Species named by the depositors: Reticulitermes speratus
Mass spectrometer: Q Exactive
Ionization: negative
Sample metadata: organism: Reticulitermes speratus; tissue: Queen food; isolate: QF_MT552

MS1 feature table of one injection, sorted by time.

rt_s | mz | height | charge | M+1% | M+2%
2493 | 517.775 | 9.1e4 | - | - | -
2493 | 543.783 | 9.1e4 | - | - | -
2493 | 441.787 | 8.8e4 | - | - | -
2493 | 514.837 | 8.7e4 | - | - | -
2493 | 504.780 | 8.5e4 | - | - | -
2493 | 533.775 | 8.0e4 | - | - | -
2493 | 615.715 | 6.6e4 | - | - | -
2493 | 617.713 | 6.4e4 | - | - | -
2493 | 607.776 | 6.4e4 | - | - | -
2493 | 416.847 | 6.3e4 | - | - | -
2493 | 486.772 | 5.4e4 | - | - | -
2493 | 543.764 | 5.0e4 | - | - | -
2493 | 537.770 | 4.4e4 | - | - | -
2493 | 251.982 | 4.2e4 | - | - | -
2493 | 229.874 | 4.0e4 | - | - | -
2493 | 335.891 | 3.9e4 | - | - | -
2493 | 494.793 | 3.9e4 | - | - | -
2493 | 275.880 | 3.9e4 | - | - | -
2493 | 306.859 | 3.6e4 | - | - | -
2493 | 471.785 | 3.6e4 | - | - | -
2493 | 468.789 | 3.6e4 | - | - | -
2493 | 351.868 | 3.4e4 | - | - | -
2493 | 490.756 | 3.1e4 | - | - | -
2493 | 348.870 | 2.9e4 | - | - | -
2493 | 315.833 | 2.8e4 | - | - | -
2493 | 349.860 | 2.7e4 | - | - | -
2493 | 353.855 | 2.3e4 | - | - | -
2493 | 229.937 | 2.3e4 | - | - | -
2493 | 353.200 | 2.2e4 | - | - | -
2493 | 570.769 | 2.1e4 | - | - | -
2493 | 348.984 | 2.1e4 | - | - | -
2493 | 317.927 | 2.1e4 | - | - | -
2493 | 253.955 | 2.0e4 | - | - | -
2493 | 387.116 | 2.0e4 | - | - | -
2493 | 369.844 | 2.0e4 | - | - | -
2493 | 271.921 | 1.9e4 | - | - | -
2493 | 231.871 | 1.8e4 | - | - | -
2493 | 240.903 | 1.7e4 | - | - | -
2496 | 411.954 | 1.6e4 | - | - | -
2504 | 331.140 | 1.2e4 | - | - | -
2505 | 497.789 | 4.4e4 | - | - | -
2505 | 223.028 | 1.5e4 | - | - | -
2507 | 271.007 | 1.2e4 | - | - | -
2509 | 309.174 | 2.1e4 | - | - | -
2511 | 496.791 | 1.0e5 | - | - | -
2511 | 507.798 | 9.9e4 | - | - | -
2511 | 537.793 | 9.0e4 | - | - | -
2511 | 509.798 | 6.9e4 | - | - | -
2511 | 503.783 | 4.7e4 | - | - | -
2511 | 225.960 | 3.0e4 | - | - | -
2511 | 278.987 | 2.7e4 | - | - | -
2511 | 342.052 | 2.4e4 | - | - | -
2511 | 230.986 | 2.3e4 | - | - | -
2511 | 231.006 | 2.0e4 | - | - | -
2511 | 273.135 | 1.9e4 | - | - | -
2511 | 287.114 | 1.8e4 | - | - | -
2511 | 259.816 | 1.7e4 | - | - | -
2511 | 407.189 | 1.6e4 | - | - | -
2511 | 343.140 | 1.6e4 | - | - | -
2511 | 401.182 | 1.5e4 | - | - | -
2511 | 431.997 | 1.4e4 | - | - | -
2511 | 368.007 | 1.2e4 | - | - | -
2511 | 241.144 | 1.2e4 | - | - | -
2511 | 391.198 | 1.2e4 | - | - | -
2515 | 301.129 | 1.1e4 | - | - | -
2528 | 317.831 | 2.0e4 | - | - | -
2528 | 412.853 | 1.1e4 | - | - | -
2528 | 287.150 | 1.1e4 | - | - | -
2535 | 379.156 | 1.8e4 | - | - | -
2537 | 255.822 | 3.6e4 | - | - | -
2537 | 303.939 | 1.9e4 | - | - | -
2537 | 434.165 | 1.3e4 | - | - | -
2537 | 268.007 | 1.3e4 | - | - | -
2537 | 357.880 | 1.2e4 | - | - | -
2541 | 359.172 | 1.2e4 | - | - | -
2543 | 571.886 | 6.3e4 | - | - | -
2543 | 391.871 | 3.8e4 | - | - | -
2543 | 471.785 | 3.6e4 | - | - | -
2543 | 615.716 | 3.4e4 | - | - | -
2543 | 399.928 | 3.0e4 | - | - | -
2543 | 652.722 | 2.8e4 | - | - | -
2543 | 256.893 | 2.6e4 | - | - | -
2543 | 346.864 | 2.1e4 | - | - | -
2543 | 351.942 | 2.1e4 | - | - | -
2543 | 277.877 | 1.9e4 | - | - | -
2543 | 229.071 | 1.6e4 | - | - | -
2543 | 369.844 | 1.6e4 | - | - | -
2543 | 347.171 | 1.2e4 | - | - | -
2545 | 537.770 | 5.8e4 | - | - | -
2545 | 533.775 | 4.9e4 | - | - | -
2545 | 248.922 | 3.6e4 | - | - | -
2545 | 504.080 | 1.4e4 | - | - | -
2547 | 656.716 | 6.5e4 | 1 | 42 | -
2547 | 553.743 | 2.5e4 | - | - | -
2547 | 289.886 | 2.4e4 | - | - | -
2547 | 350.858 | 2.2e4 | - | - | -
2547 | 393.786 | 2.2e4 | - | - | -
2547 | 340.987 | 1.5e4 | - | - | -
2547 | 393.173 | 1.3e4 | - | - | -
2547 | 307.898 | 1.3e4 | - | - | -
2547 | 475.987 | 1.3e4 | - | - | -
2547 | 497.166 | 1.3e4 | - | - | -
2547 | 387.115 | 1.2e4 | - | - | -
2547 | 269.103 | 1.2e4 | - | - | -
2548 | 334.956 | 1.4e4 | - | - | -
2550 | 543.783 | 8.8e4 | - | - | -
2550 | 556.778 | 8.6e4 | - | - | -
2550 | 441.787 | 7.8e4 | - | - | -
2550 | 463.769 | 7.5e4 | - | - | -
2550 | 568.773 | 7.5e4 | - | - | -
2550 | 551.845 | 7.3e4 | - | - | -
2550 | 490.757 | 6.9e4 | - | - | -
2550 | 395.781 | 6.7e4 | - | - | -
2550 | 366.906 | 5.9e4 | - | - | -
2550 | 486.772 | 5.3e4 | - | - | -
2550 | 494.794 | 5.1e4 | - | - | -
2550 | 524.981 | 5.1e4 | - | - | -
2550 | 492.753 | 5.0e4 | - | - | -
2550 | 356.831 | 4.9e4 | - | - | -
2550 | 506.758 | 4.7e4 | - | - | -
2550 | 501.754 | 4.5e4 | - | - | -
2550 | 463.792 | 4.4e4 | - | - | -
2550 | 617.712 | 4.2e4 | - | - | -
2550 | 559.839 | 4.1e4 | - | - | -
2550 | 613.718 | 3.7e4 | - | - | -
2550 | 570.769 | 3.6e4 | - | - | -
2550 | 527.808 | 3.3e4 | - | - | -
2550 | 413.792 | 3.3e4 | - | - | -
2550 | 516.832 | 2.6e4 | - | - | -
2550 | 440.925 | 2.3e4 | - | - | -
2550 | 506.778 | 2.3e4 | - | - | -
2550 | 455.803 | 2.2e4 | - | - | -
2550 | 533.798 | 2.1e4 | - | - | -
2550 | 416.847 | 2.0e4 | - | - | -
2550 | 654.723 | 1.9e4 | - | - | -
2550 | 351.868 | 1.9e4 | - | - | -
2550 | 388.876 | 1.9e4 | - | - | -
2550 | 329.161 | 1.9e4 | - | - | -
2550 | 357.880 | 1.8e4 | - | - | -
2550 | 317.124 | 1.8e4 | - | - | -
2550 | 283.192 | 1.7e4 | - | - | -
2550 | 425.991 | 1.7e4 | - | - | -
2550 | 342.825 | 1.6e4 | - | - | -
2550 | 259.119 | 1.5e4 | - | - | -
2550 | 227.894 | 1.4e4 | - | - | -
2552 | 348.860 | 9.8e4 | - | - | -
2552 | 607.776 | 4.5e4 | - | - | -
2552 | 525.845 | 2.6e4 | - | - | -
2552 | 306.859 | 2.5e4 | - | - | -
2552 | 420.842 | 2.0e4 | - | - | -
2552 | 505.803 | 1.8e4 | - | - | -
2552 | 306.909 | 1.4e4 | - | - | -
2552 | 347.135 | 1.1e4 | - | - | -
2554 | 437.991 | 1.9e4 | - | - | -
2554 | 379.864 | 1.9e4 | - | - | -
2554 | 249.149 | 1.6e4 | - | - | -
2558 | 373.151 | 1.3e4 | - | - | -
2562 | 270.971 | 1.2e4 | - | - | -
2572 | 331.140 | 1.2e4 | - | - | -
2573 | 325.862 | 1.9e4 | - | - | -
2573 | 257.139 | 1.4e4 | - | - | -
2573 | 301.129 | 1.4e4 | - | - | -
2573 | 273.098 | 1.3e4 | - | - | -
2573 | 365.884 | 1.2e4 | - | - | -
2575 | 568.772 | 2.5e4 | - | - | -
2575 | 486.772 | 2.1e4 | - | - | -
2575 | 490.756 | 2.0e4 | - | - | -
2575 | 417.212 | 1.7e4 | - | - | -
2575 | 345.156 | 1.6e4 | - | - | -
2575 | 307.897 | 1.5e4 | - | - | -
2575 | 527.808 | 1.3e4 | - | - | -
2575 | 327.859 | 1.2e4 | - | - | -
2575 | 407.189 | 1.1e4 | - | - | -
2580 | 467.786 | 9.7e4 | - | - | -
2580 | 555.839 | 7.8e4 | 1 | 20 | -
2580 | 660.711 | 6.6e4 | - | - | -
2580 | 540.789 | 5.7e4 | - | - | -
2580 | 515.787 | 5.4e4 | - | - | -
2580 | 503.782 | 5.3e4 | - | - | -
2580 | 470.784 | 5.1e4 | - | - | -
2580 | 517.775 | 4.8e4 | - | - | -
2580 | 504.779 | 4.5e4 | - | - | -
2580 | 656.716 | 4.3e4 | - | - | -
2580 | 395.781 | 4.1e4 | - | - | -
2580 | 543.783 | 3.7e4 | - | - | -
2580 | 571.887 | 3.6e4 | - | - | -
2580 | 617.713 | 3.3e4 | - | - | -
2580 | 501.753 | 3.1e4 | - | - | -
2580 | 533.775 | 3.0e4 | - | - | -
2580 | 466.788 | 2.8e4 | - | - | -
2580 | 658.715 | 2.5e4 | - | - | -
2580 | 556.778 | 2.4e4 | - | - | -
2580 | 463.769 | 2.4e4 | - | - | -
2580 | 499.789 | 2.3e4 | - | - | -
2580 | 652.721 | 2.0e4 | - | - | -
2580 | 506.758 | 2.0e4 | - | - | -
2580 | 492.752 | 1.7e4 | - | - | -
2580 | 613.719 | 1.3e4 | - | - | -
2580 | 315.965 | 1.1e4 | - | - | -
2582 | 411.954 | 1.3e4 | - | - | -
2585 | 299.961 | 3.5e4 | - | - | -
2585 | 403.198 | 1.1e4 | - | - | -
2587 | 496.791 | 1.0e5 | 1 | 49 | 97
2587 | 348.859 | 6.6e4 | - | - | -
2587 | 504.762 | 5.2e4 | - | - | -
2587 | 535.794 | 4.7e4 | - | - | -
2587 | 551.845 | 3.0e4 | - | - | -
2587 | 356.831 | 2.8e4 | - | - | -
2587 | 607.776 | 2.2e4 | - | - | -
2587 | 401.925 | 2.0e4 | - | - | -
2587 | 463.792 | 1.9e4 | - | - | -
2587 | 315.893 | 1.6e4 | - | - | -
2587 | 341.196 | 1.6e4 | - | - | -
2587 | 342.118 | 1.4e4 | - | - | -
2587 | 543.764 | 1.4e4 | - | - | -
2587 | 271.228 | 1.3e4 | - | - | -
2587 | 289.129 | 1.2e4 | - | - | -
2587 | 553.743 | 1.2e4 | - | - | -
2587 | 241.882 | 1.1e4 | - | - | -
2587 | 379.863 | 1.1e4 | - | - | -
2589 | 465.787 | 8.4e4 | - | - | -
2589 | 507.798 | 5.4e4 | 1 | 38 | 79
2589 | 529.803 | 5.0e4 | - | - | -
2589 | 537.793 | 4.0e4 | - | - | -
2589 | 514.837 | 2.7e4 | - | - | -
2589 | 525.809 | 2.6e4 | - | - | -
2589 | 253.919 | 1.3e4 | - | - | -
2591 | 483.834 | 3.5e4 | - | - | -
2591 | 441.787 | 2.6e4 | - | - | -
2591 | 413.792 | 2.3e4 | - | - | -
2591 | 271.082 | 1.2e4 | - | - | -
2591 | 417.177 | 1.1e4 | - | - | -
2593 | 379.157 | 2.0e4 | - | - | -
2593 | 242.943 | 1.3e4 | - | - | -
2593 | 521.215 | 1.3e4 | - | - | -
2595 | 393.173 | 1.3e4 | - | - | -
2597 | 391.872 | 1.8e4 | - | - | -
2597 | 340.987 | 1.2e4 | - | - | -
2597 | 269.103 | 1.1e4 | - | - | -
2601 | 425.991 | 1.2e4 | - | - | -
2611 | 348.860 | 8.0e4 | - | - | -
2611 | 390.871 | 6.3e4 | - | - | -
2611 | 417.213 | 1.3e4 | - | - | -
2617 | 420.987 | 1.3e4 | - | - | -
2622 | 557.834 | 8.7e4 | 1 | 16 | -
2622 | 511.793 | 6.4e4 | 1 | 25 | -
2639 | 315.109 | 1.1e4 | - | - | -
2648 | 260.916 | 1.2e4 | - | - | -
2650 | 507.798 | 8.4e4 | 1 | 20 | 75
2650 | 537.793 | 6.8e4 | - | - | -
2650 | 535.793 | 6.6e4 | - | - | -
2650 | 517.775 | 5.9e4 | - | - | -
2650 | 529.803 | 5.5e4 | - | - | -
2650 | 525.808 | 4.4e4 | - | - | -
2650 | 504.762 | 4.4e4 | - | - | -
2650 | 514.837 | 4.0e4 | - | - | -
2650 | 515.788 | 4.0e4 | - | - | -
2650 | 568.773 | 3.9e4 | - | - | -
2650 | 504.780 | 3.6e4 | - | - | -
2650 | 533.775 | 3.5e4 | - | - | -
2650 | 504.080 | 3.5e4 | - | - | -
2650 | 556.778 | 3.4e4 | - | - | -
2650 | 395.781 | 3.2e4 | - | - | -
2650 | 571.887 | 3.1e4 | - | - | -
2650 | 543.764 | 2.8e4 | - | - | -
2650 | 543.783 | 2.5e4 | - | - | -
2650 | 613.718 | 2.4e4 | - | - | -
2650 | 652.722 | 2.3e4 | - | - | -
2650 | 463.769 | 2.1e4 | - | - | -
2650 | 463.792 | 2.1e4 | - | - | -
2650 | 559.838 | 1.8e4 | - | - | -
2650 | 313.239 | 1.5e4 | - | - | -
2650 | 237.930 | 1.4e4 | - | - | -
2650 | 588.856 | 1.2e4 | - | - | -
2650 | 368.007 | 1.2e4 | - | - | -
2650 | 375.167 | 1.2e4 | - | - | -
2652 | 413.792 | 2.0e4 | - | - | -
2654 | 391.032 | 1.7e4 | - | - | -
2658 | 518.237 | 1.4e4 | - | - | -
2658 | 462.033 | 1.4e4 | - | - | -
2658 | 376.891 | 1.1e4 | - | - | -
2661 | 265.851 | 2.0e4 | - | - | -
2661 | 361.151 | 1.2e4 | - | - | -
2661 | 365.884 | 1.2e4 | - | - | -
2665 | 336.859 | 1.3e4 | - | - | -
2667 | 307.856 | 3.0e4 | - | - | -
2667 | 440.925 | 1.7e4 | - | - | -
2667 | 494.792 | 1.2e4 | - | - | -
2669 | 327.181 | 1.4e4 | - | - | -
2670 | 399.928 | 2.0e4 | - | - | -
2670 | 519.771 | 1.3e4 | - | - | -
2670 | 342.118 | 1.1e4 | - | - | -
2675 | 378.981 | 1.4e4 | - | - | -
2675 | 315.109 | 1.2e4 | - | - | -
2679 | 271.119 | 1.4e4 | - | - | -
2681 | 465.787 | 9.8e4 | - | - | -
2681 | 529.803 | 9.0e4 | - | - | -
2681 | 555.839 | 8.5e4 | - | - | -
2681 | 496.791 | 8.1e4 | - | - | -
2681 | 467.786 | 8.1e4 | - | - | -
2681 | 660.711 | 6.5e4 | - | - | -
2681 | 507.798 | 5.5e4 | - | - | -
2681 | 515.788 | 5.2e4 | - | - | -
2681 | 356.831 | 3.1e4 | - | - | -
2681 | 537.770 | 2.8e4 | - | - | -
2681 | 377.938 | 2.6e4 | - | - | -
2681 | 588.857 | 2.3e4 | - | - | -
2681 | 350.858 | 2.2e4 | - | - | -
2681 | 391.872 | 2.0e4 | - | - | -
2681 | 615.715 | 1.9e4 | - | - | -
2681 | 617.713 | 1.9e4 | - | - | -
2681 | 411.953 | 1.8e4 | - | - | -
2681 | 486.772 | 1.7e4 | - | - | -
2681 | 420.842 | 1.6e4 | - | - | -
2681 | 613.718 | 1.5e4 | - | - | -
2681 | 495.792 | 1.3e4 | - | - | -
2681 | 375.166 | 1.2e4 | - | - | -
2681 | 328.984 | 1.1e4 | - | - | -
2684 | 419.986 | 6.6e4 | 1 | 23 | -
2684 | 374.990 | 1.6e4 | - | - | -
2698 | 535.794 | 7.6e4 | 1 | 24 | 79
2698 | 466.788 | 3.0e4 | - | - | -
2698 | 652.722 | 1.9e4 | - | - | -
2698 | 506.778 | 1.7e4 | - | - | -
2698 | 525.845 | 1.5e4 | - | - | -
2698 | 241.108 | 1.2e4 | - | - | -
2698 | 654.721 | 1.2e4 | - | - | -
2700 | 525.809 | 3.5e4 | - | - | -
2700 | 533.775 | 2.6e4 | - | - | -
2700 | 268.007 | 2.0e4 | - | - | -
2700 | 257.103 | 1.5e4 | - | - | -
2700 | 310.994 | 1.1e4 | - | - | -
2703 | 348.860 | 8.1e4 | 1 | 12 | 25
2703 | 507.798 | 6.8e4 | 1 | 29 | 104
2703 | 494.795 | 2.8e4 | 1 | 46 | -
2703 | 607.776 | 2.6e4 | - | - | -
2703 | 506.757 | 2.4e4 | - | - | -
2703 | 556.778 | 2.4e4 | - | - | -
2703 | 527.808 | 2.2e4 | - | - | -
2703 | 221.842 | 2.2e4 | - | - | -
2703 | 588.856 | 1.8e4 | - | - | -
2703 | 497.167 | 1.2e4 | - | - | -
2703 | 397.226 | 1.1e4 | - | - | -
2705 | 517.775 | 6.8e4 | - | - | -
2705 | 515.788 | 6.1e4 | - | - | -
2705 | 483.834 | 5.4e4 | - | - | -
2705 | 504.762 | 5.3e4 | - | - | -
2705 | 366.906 | 4.4e4 | - | - | -
2705 | 514.837 | 4.4e4 | - | - | -
2705 | 441.787 | 4.0e4 | - | - | -
2705 | 551.845 | 3.8e4 | - | - | -
2705 | 490.756 | 3.8e4 | - | - | -
2705 | 543.782 | 2.9e4 | - | - | -
2705 | 492.752 | 2.3e4 | - | - | -
2705 | 617.713 | 2.2e4 | - | - | -
2705 | 391.871 | 2.0e4 | - | - | -
2705 | 309.857 | 2.0e4 | - | - | -
2705 | 613.719 | 1.9e4 | - | - | -
2705 | 463.792 | 1.9e4 | - | - | -
2705 | 559.838 | 1.6e4 | - | - | -
2705 | 306.859 | 1.4e4 | - | - | -
2705 | 348.870 | 1.2e4 | - | - | -
2707 | 555.839 | 7.5e4 | - | - | -
2707 | 529.803 | 6.0e4 | - | - | -
2707 | 656.716 | 5.1e4 | - | - | -
2707 | 571.886 | 5.0e4 | - | - | -
2707 | 504.780 | 4.6e4 | - | - | -
2707 | 395.781 | 3.1e4 | - | - | -
2707 | 568.772 | 3.0e4 | - | - | -
2707 | 486.772 | 2.7e4 | - | - | -
2707 | 501.754 | 2.7e4 | - | - | -
2707 | 519.771 | 2.6e4 | - | - | -
2707 | 413.792 | 2.1e4 | - | - | -
2707 | 615.714 | 1.8e4 | - | - | -
2707 | 281.003 | 1.2e4 | - | - | -
2709 | 418.866 | 1.2e4 | - | - | -
2720 | 366.906 | 3.5e4 | - | - | -
2720 | 342.825 | 1.4e4 | - | - | -
2723 | 498.788 | 8.1e4 | - | - | -
2723 | 348.859 | 6.2e4 | - | - | -
2723 | 467.786 | 5.4e4 | - | - | -
2723 | 496.791 | 5.2e4 | - | - | -
2723 | 390.871 | 5.1e4 | - | - | -
2723 | 356.831 | 2.5e4 | - | - | -
2723 | 389.182 | 1.2e4 | - | - | -
2739 | 502.781 | 6.2e4 | - | - | -
2744 | 437.990 | 1.2e4 | - | - | -
2745 | 496.791 | 4.8e4 | - | - | -
2745 | 497.788 | 3.7e4 | - | - | -
2748 | 553.840 | 6.5e4 | 1 | 27 | 51
2748 | 465.787 | 4.4e4 | - | - | -
2748 | 467.787 | 4.3e4 | - | - | -
2748 | 660.711 | 3.5e4 | - | - | -
2748 | 529.803 | 3.1e4 | - | - | -
2748 | 515.788 | 3.0e4 | - | - | -
2748 | 507.799 | 2.9e4 | - | - | -
2748 | 509.798 | 2.4e4 | - | - | -
2748 | 483.833 | 2.4e4 | - | - | -
2748 | 656.717 | 2.2e4 | - | - | -
2748 | 441.787 | 2.0e4 | - | - | -
